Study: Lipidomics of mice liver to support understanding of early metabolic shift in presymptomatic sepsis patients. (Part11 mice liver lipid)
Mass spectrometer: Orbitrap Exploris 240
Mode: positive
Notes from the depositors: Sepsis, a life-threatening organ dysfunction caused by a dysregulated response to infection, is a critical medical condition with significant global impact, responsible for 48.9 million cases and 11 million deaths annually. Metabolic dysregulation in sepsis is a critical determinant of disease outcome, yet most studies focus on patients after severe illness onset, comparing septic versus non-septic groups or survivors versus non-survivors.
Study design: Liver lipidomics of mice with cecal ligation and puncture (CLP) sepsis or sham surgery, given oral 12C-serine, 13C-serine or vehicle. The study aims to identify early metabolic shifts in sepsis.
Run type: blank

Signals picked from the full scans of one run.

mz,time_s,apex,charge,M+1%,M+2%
830.609,972,6.1e4,-,-,-
243.942,972,1.2e5,-,-,-
1040.632,972,5.9e4,-,-,-
848.629,972,5.7e4,-,-,-
811.757,972,5.6e4,-,-,-
877.805,972,5.5e4,-,-,-
803.652,973,1.1e5,-,-,-
736.753,973,7.8e4,-,-,-
1424.392,973,5.6e4,-,-,-
840.625,973,5.5e4,-,-,-
787.677,974,2.1e5,1,65,23
1425.391,974,9.8e4,1,88,84
1014.252,974,7.4e4,-,-,-
814.698,974,6.2e4,-,-,-
1100.812,974,1.4e5,2,146,-
829.668,974,5.3e4,-,-,-
779.573,974,5.3e4,-,-,-
808.739,975,1.7e5,1,56,-
984.727,975,1.1e5,-,-,-
661.495,975,7.4e4,-,-,-
796.084,975,5.3e4,-,-,-
813.694,976,1.1e5,-,-,-
352.898,976,8.0e4,-,-,-
898.667,976,5.7e4,-,-,-
718.530,976,5.4e4,-,-,-
735.538,976,6.2e4,-,-,-
287.200,976,6.0e4,-,-,-
252.951,976,5.9e4,-,-,-
700.520,976,5.8e4,-,-,-
839.709,978,7.9e4,-,-,-
890.816,978,5.7e4,-,-,-
770.564,979,5.7e4,-,-,-
926.802,980,1.1e5,-,-,-
760.551,980,1.0e5,-,-,-
985.729,980,6.2e4,-,-,-
720.539,980,1.6e5,-,-,-
682.179,980,1.5e5,3,83,-
791.587,980,8.5e4,-,-,-
453.343,980,8.3e4,-,-,-
278.893,981,2.7e5,-,-,-
